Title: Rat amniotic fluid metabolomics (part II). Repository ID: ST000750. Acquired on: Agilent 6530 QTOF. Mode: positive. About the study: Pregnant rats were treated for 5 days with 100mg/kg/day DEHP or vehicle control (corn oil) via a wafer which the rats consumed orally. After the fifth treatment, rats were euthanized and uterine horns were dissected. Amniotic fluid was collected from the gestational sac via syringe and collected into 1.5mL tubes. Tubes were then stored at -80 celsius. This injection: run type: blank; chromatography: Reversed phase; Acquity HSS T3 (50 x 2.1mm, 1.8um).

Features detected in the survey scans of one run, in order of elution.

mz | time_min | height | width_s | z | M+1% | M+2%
761.521 | 23.86 | 3.9e3 | 9 | 2 | 98 | -
700.572 | 23.87 | 5.7e3 | 4 | - | - | -
369.764 | 23.87 | 5.5e3 | 3 | - | - | -
783.525 | 23.87 | 4.5e3 | 5 | - | - | -
393.739 | 23.88 | 6.1e3 | 4 | 2 | 55 | -
110.009 | 23.88 | 4.5e3 | 49 | - | - | -
784.524 | 23.88 | 3.9e3 | 5 | 2 | 50 | -
775.019 | 23.88 | 3.9e3 | 7 | - | - | -
784.005 | 23.88 | 3.6e3 | 5 | - | - | -
450.299 | 23.89 | 1.5e4 | 5 | 1 | 27 | -
814.499 | 23.89 | 1.0e4 | 3 | 1 | 45 | -
750.011 | 23.89 | 9.2e3 | 3 | 1 | 32 | -
337.169 | 23.89 | 8.0e3 | 4 | - | - | -
449.726 | 23.89 | 5.0e3 | 5 | 1 | 23 | -
811.505 | 23.89 | 4.5e3 | 2 | - | - | -
319.196 | 23.89 | 3.9e3 | 5 | - | - | -
820.517 | 23.90 | 9.1e3 | 5 | 1 | 51 | -
810.492 | 23.90 | 6.7e3 | 3 | - | - | -
176.953 | 23.90 | 5.8e3 | 15 | - | - | -
436.726 | 23.90 | 4.1e3 | 4 | 2 | 47 | -
421.754 | 23.91 | 1.5e4 | 8 | 2 | 50 | -
917.721 | 23.91 | 1.6e4 | 10 | 1 | 60 | 23
377.265 | 23.91 | 1.4e4 | 4 | 2 | 48 | -
681.506 | 23.91 | 5.4e3 | 8 | 1 | 46 | -
214.918 | 23.91 | 4.1e3 | 16 | - | - | -
144.974 | 23.91 | 4.1e3 | 9 | - | - | -
386.250 | 23.91 | 4.1e3 | 5 | 2 | 69 | -
155.003 | 23.91 | 3.6e3 | 17 | - | - | -
737.556 | 23.92 | 1.8e4 | 4 | 1 | 51 | 20
715.575 | 23.92 | 1.7e4 | 4 | 1 | 46 | 11
891.702 | 23.92 | 4.9e3 | 9 | 1 | 65 | -
695.571 | 23.92 | 4.3e3 | 10 | 1 | 57 | -
185.107 | 23.92 | 4.1e3 | 12 | - | - | -
827.539 | 23.93 | 1.7e4 | 5 | 1 | 44 | -
881.754 | 23.93 | 7.8e3 | 10 | 1 | 60 | -
834.582 | 23.93 | 5.5e3 | 4 | 1 | 52 | -
728.560 | 23.93 | 5.1e3 | 7 | - | - | -
127.982 | 23.93 | 4.5e3 | 4 | - | - | -
115.959 | 23.93 | 3.8e3 | 16 | - | - | -
830.552 | 23.94 | 1.1e4 | 5 | 1 | 53 | 50
808.561 | 23.94 | 7.4e3 | 6 | - | - | -
882.482 | 23.94 | 3.9e3 | 8 | 1 | 56 | 72
127.957 | 23.95 | 7.0e3 | 4 | - | - | -
413.244 | 23.95 | 6.5e3 | 5 | - | - | -
870.523 | 23.95 | 5.1e3 | 4 | 1 | 55 | -
507.402 | 23.95 | 4.9e3 | 3 | 1 | 36 | -
854.567 | 23.96 | 6.8e3 | 3 | - | - | -
860.496 | 23.96 | 4.9e3 | 4 | 1 | 58 | -
864.509 | 23.96 | 4.9e3 | 5 | 1 | 48 | 37
740.522 | 23.96 | 4.1e3 | 3 | - | - | -
361.167 | 23.96 | 3.7e3 | 4 | - | - | -
418.743 | 23.96 | 3.6e3 | 4 | 2 | 69 | -
476.315 | 23.96 | 1.4e4 | 4 | 1 | 29 | -
788.020 | 23.96 | 6.9e3 | 3 | 1 | 34 | -
790.534 | 23.96 | 6.3e3 | 6 | 2 | 66 | -
799.530 | 23.96 | 6.0e3 | 4 | 2 | 61 | -
855.553 | 23.96 | 4.9e3 | 8 | 1 | 55 | -
846.521 | 23.96 | 4.5e3 | 3 | 1 | 65 | -
796.523 | 23.96 | 3.6e3 | 10 | - | - | -
775.530 | 23.97 | 7.6e3 | 2 | 2 | 78 | -
788.027 | 23.97 | 6.6e3 | 5 | 1 | 35 | -
840.508 | 23.97 | 6.5e3 | 2 | 1 | 47 | -
752.040 | 23.97 | 5.7e3 | 3 | 1 | 52 | -
783.542 | 23.97 | 5.7e3 | 5 | - | - | -
814.532 | 23.97 | 5.0e3 | 3 | - | - | -
783.025 | 23.97 | 4.1e3 | 3 | 1 | 60 | 41
406.744 | 23.97 | 4.0e3 | 3 | 2 | 44 | -
413.240 | 23.98 | 6.9e3 | 3 | 2 | 47 | -
758.023 | 23.98 | 4.8e3 | 3 | 1 | 75 | -
793.547 | 23.98 | 4.4e3 | 9 | - | - | -
741.533 | 23.98 | 3.9e3 | 4 | - | - | -
399.760 | 23.98 | 3.6e3 | 4 | 2 | 51 | -
400.764 | 23.99 | 1.8e4 | 7 | 2 | 53 | -
380.251 | 23.99 | 1.3e4 | 7 | 2 | 56 | -
401.763 | 23.99 | 1.0e4 | 7 | 2 | 42 | -
381.250 | 23.99 | 7.0e3 | 7 | 2 | 47 | -
373.261 | 23.99 | 4.5e3 | 4 | - | - | -
732.033 | 24.00 | 8.5e3 | 6 | 2 | 102 | -
792.553 | 24.00 | 4.8e3 | 5 | - | - | -
723.872 | 24.00 | 4.0e3 | 3 | 3 | 99 | -
798.511 | 24.03 | 3.8e3 | 4 | - | - | -
831.570 | 24.05 | 7.0e3 | 6 | 1 | 33 | -
770.023 | 24.05 | 5.2e3 | 7 | 1 | 71 | 35
799.524 | 24.06 | 6.9e3 | 3 | 2 | 81 | -
402.265 | 24.06 | 3.9e3 | 4 | - | - | -
764.043 | 24.06 | 3.8e3 | 2 | - | - | -
749.036 | 24.07 | 1.9e4 | 4 | 2 | 98 | -
787.528 | 24.07 | 1.7e4 | 4 | 2 | 51 | -
478.331 | 24.07 | 9.8e3 | 5 | 1 | 26 | -
852.547 | 24.07 | 4.4e3 | 5 | - | - | -
768.553 | 24.07 | 2.5e4 | 5 | 1 | 50 | -
790.532 | 24.07 | 1.6e4 | 4 | 1 | 55 | 28
755.030 | 24.07 | 4.1e3 | 4 | 2 | 109 | -
403.754 | 24.08 | 9.0e3 | 4 | 2 | 51 | -
812.534 | 24.08 | 8.0e3 | 3 | 2 | 92 | -
724.531 | 24.08 | 5.6e3 | 3 | - | - | -
840.510 | 24.08 | 4.4e3 | 4 | 1 | 63 | -
372.748 | 24.09 | 2.1e4 | 3 | 1 | 14 | -
774.041 | 24.09 | 1.6e4 | 4 | 2 | 106 | -
775.530 | 24.09 | 1.3e4 | 4 | 2 | 75 | -
